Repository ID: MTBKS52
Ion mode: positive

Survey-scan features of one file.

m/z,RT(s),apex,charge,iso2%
105.963,1021,9.1e0,-,-
662.667,1022,4.5e1,-,-
612.621,1022,2.9e1,-,-
374.306,1022,1.8e1,-,-
626.679,1022,1.8e1,-,-
618.594,1023,5.1e1,-,-
552.553,1023,4.4e1,-,-
700.661,1023,2.6e1,1,-
659.630,1023,2.5e1,-,-
443.338,1023,2.0e1,-,-
149.029,1023,1.8e1,-,-
693.718,1023,1.4e1,-,-
541.472,1023,8.8e0,-,-
648.640,1023,5.3e1,-,-
590.574,1023,5.0e1,-,-
508.498,1023,2.4e1,-,-
523.519,1023,2.0e1,-,-
217.109,1023,1.5e1,-,-
111.024,1023,1.2e1,-,-
504.462,1023,1.0e1,-,-
619.601,1024,5.2e1,-,-
643.593,1024,3.5e1,-,-
510.504,1024,3.1e1,-,-
696.644,1024,2.6e1,-,-
482.462,1024,2.3e1,-,-
596.609,1024,4.7e1,-,-
524.534,1024,3.1e1,-,-
663.660,1024,3.1e1,-,-
512.534,1024,2.5e1,-,-
574.548,1024,2.4e1,-,-
572.513,1024,2.3e1,-,-
639.658,1024,2.0e1,-,-
173.086,1024,1.2e1,-,-
632.613,1025,5.3e1,-,-
368.398,1025,4.4e1,-,-
736.556,1025,3.5e1,-,-
629.594,1025,3.4e1,-,-
657.624,1025,2.5e1,-,-
493.471,1025,1.0e1,-,-
624.642,1025,4.2e1,-,-
601.542,1025,3.0e1,-,-
656.609,1025,2.9e1,-,-
506.474,1025,2.0e1,-,-
730.711,1025,1.7e1,-,-
454.441,1025,1.0e1,-,-
676.678,1026,5.8e1,-,-
646.622,1026,4.9e1,1,-
626.574,1026,3.9e1,-,-
518.463,1026,1.7e1,-,-
635.622,1026,4.9e1,-,-
747.532,1026,4.9e1,-,-
577.555,1026,4.1e1,-,-
391.290,1026,3.1e1,-,-
534.504,1026,3.0e1,-,-
511.506,1026,2.2e1,-,-
103.959,1026,2.1e1,-,-
544.498,1026,1.4e1,-,-
1001.790,1026,1.2e1,-,-
634.621,1027,5.6e1,-,-
182.199,1027,3.5e1,-,-
525.525,1027,2.6e1,-,-
526.552,1027,2.6e1,-,-
686.210,1027,2.3e1,-,-
646.638,1027,5.5e1,-,-
582.596,1027,4.8e1,-,-
621.618,1027,4.7e1,-,-
520.491,1027,2.3e1,-,-
420.332,1027,1.5e1,-,-
124.093,1027,1.1e1,-,-
170.094,1027,9.7e0,-,-
590.567,1028,5.0e1,-,-
658.621,1028,4.3e1,-,-
554.577,1028,4.3e1,-,-
680.688,1028,4.1e1,-,-
603.574,1028,3.8e1,-,-
563.540,1028,3.7e1,-,-
689.666,1028,2.7e1,-,-
613.550,1028,2.7e1,-,-
557.481,1028,1.9e1,-,-
331.221,1028,9.1e0,-,-
845.651,1028,8.1e0,-,-
554.568,1028,5.2e1,-,-
664.674,1028,5.1e1,-,-
629.585,1028,3.3e1,-,-
643.587,1028,3.1e1,-,-
684.637,1028,3.1e1,-,-
586.545,1028,2.8e1,-,-
685.208,1028,2.6e1,-,-
655.604,1028,2.4e1,-,-
570.609,1028,2.2e1,-,-
158.967,1028,2.1e1,-,-
102.095,1028,1.4e1,-,-
273.178,1029,3.7e1,-,-
534.517,1029,3.6e1,-,-
591.557,1029,3.6e1,-,-
535.497,1029,3.0e1,-,-
670.628,1029,2.8e1,-,-
573.501,1029,2.7e1,-,-
720.740,1029,2.6e1,-,-
496.491,1029,2.5e1,-,-
712.264,1029,1.7e1,-,-
545.485,1029,1.6e1,-,-
620.608,1029,5.8e1,-,-
562.534,1029,4.7e1,-,-
579.567,1029,4.3e1,-,-
567.559,1029,4.2e1,-,-
399.317,1029,3.8e1,-,-
419.325,1029,3.8e1,-,-
663.678,1029,3.0e1,-,-
677.658,1029,2.9e1,-,-
486.256,1029,1.0e1,-,-
112.114,1029,8.8e0,-,-
581.589,1030,4.6e1,-,-
659.635,1030,3.5e1,-,-
522.508,1030,3.5e1,-,-
146.986,1030,3.5e1,-,-
706.696,1030,2.8e1,-,-
623.630,1030,4.5e1,-,-
443.340,1030,2.8e1,-,-
103.968,1030,1.8e1,-,-
229.142,1030,1.3e1,-,-
538.547,1031,4.5e1,-,-
553.556,1031,3.4e1,-,-
587.540,1031,2.8e1,-,-
533.493,1031,2.2e1,-,-
105.961,1031,1.6e1,-,-
616.581,1031,5.2e1,-,-
182.196,1031,3.8e1,-,-
700.682,1031,2.4e1,-,-
393.307,1031,1.7e1,-,-
514.546,1031,1.6e1,-,-
635.631,1032,4.6e1,-,-
526.537,1032,3.5e1,-,-
575.533,1032,3.3e1,-,-
537.510,1032,2.9e1,-,-
627.562,1032,2.6e1,-,-
612.644,1032,2.5e1,-,-
648.638,1033,5.8e1,-,-
582.601,1033,5.2e1,-,-
662.670,1033,4.9e1,-,-
103.960,1033,3.0e1,-,-
584.623,1033,1.8e1,-,-
742.728,1033,1.7e1,-,-
577.548,1033,3.6e1,-,-
496.481,1033,3.1e1,-,-
684.655,1033,2.9e1,-,-
102.091,1033,2.1e1,-,-
158.969,1033,1.9e1,-,-
633.603,1034,4.1e1,-,-
273.175,1034,3.9e1,-,-
600.556,1034,2.5e1,-,-
707.684,1034,2.5e1,-,-
129.992,1034,1.9e1,-,-
170.103,1034,1.4e1,-,-
504.451,1034,1.3e1,-,-
727.678,1034,1.1e1,-,-
619.589,1034,5.4e1,-,-
680.686,1034,4.7e1,-,-
609.610,1034,4.6e1,-,-
550.544,1034,4.6e1,-,-
539.532,1034,2.8e1,-,-
583.593,1034,2.7e1,-,-
586.551,1034,2.3e1,-,-
575.425,1034,2.2e1,-,-
518.483,1034,2.2e1,-,-
556.585,1034,2.0e1,-,-
526.426,1034,2.0e1,-,-
733.731,1034,1.7e1,-,-
674.661,1035,4.9e1,-,-
605.583,1035,4.8e1,-,-
678.678,1035,4.4e1,-,-
658.636,1035,3.7e1,-,-
534.506,1035,2.9e1,-,-
149.937,1035,1.0e1,-,-
495.481,1035,1.0e1,-,-
392.291,1035,9.1e0,-,-
596.611,1035,5.6e1,-,-
704.692,1035,4.3e1,-,-
647.625,1035,4.0e1,-,-
510.507,1035,3.7e1,-,-
669.620,1035,2.8e1,-,-
687.660,1035,2.4e1,-,-
573.525,1035,2.0e1,-,-
394.341,1035,1.8e1,-,-
607.596,1036,4.5e1,-,-
579.573,1036,3.6e1,-,-
617.593,1036,3.4e1,-,-
589.569,1036,3.2e1,-,-
226.962,1036,2.7e1,-,-
619.436,1036,1.5e1,-,-
229.143,1036,1.5e1,-,-
564.561,1036,5.9e1,-,-
648.649,1036,5.8e1,-,-
582.606,1036,5.1e1,-,-
662.652,1036,4.7e1,-,-
565.552,1036,4.2e1,-,-
146.987,1036,3.6e1,-,-
603.560,1036,3.5e1,-,-
718.723,1036,3.2e1,-,-
531.406,1036,3.1e1,-,-
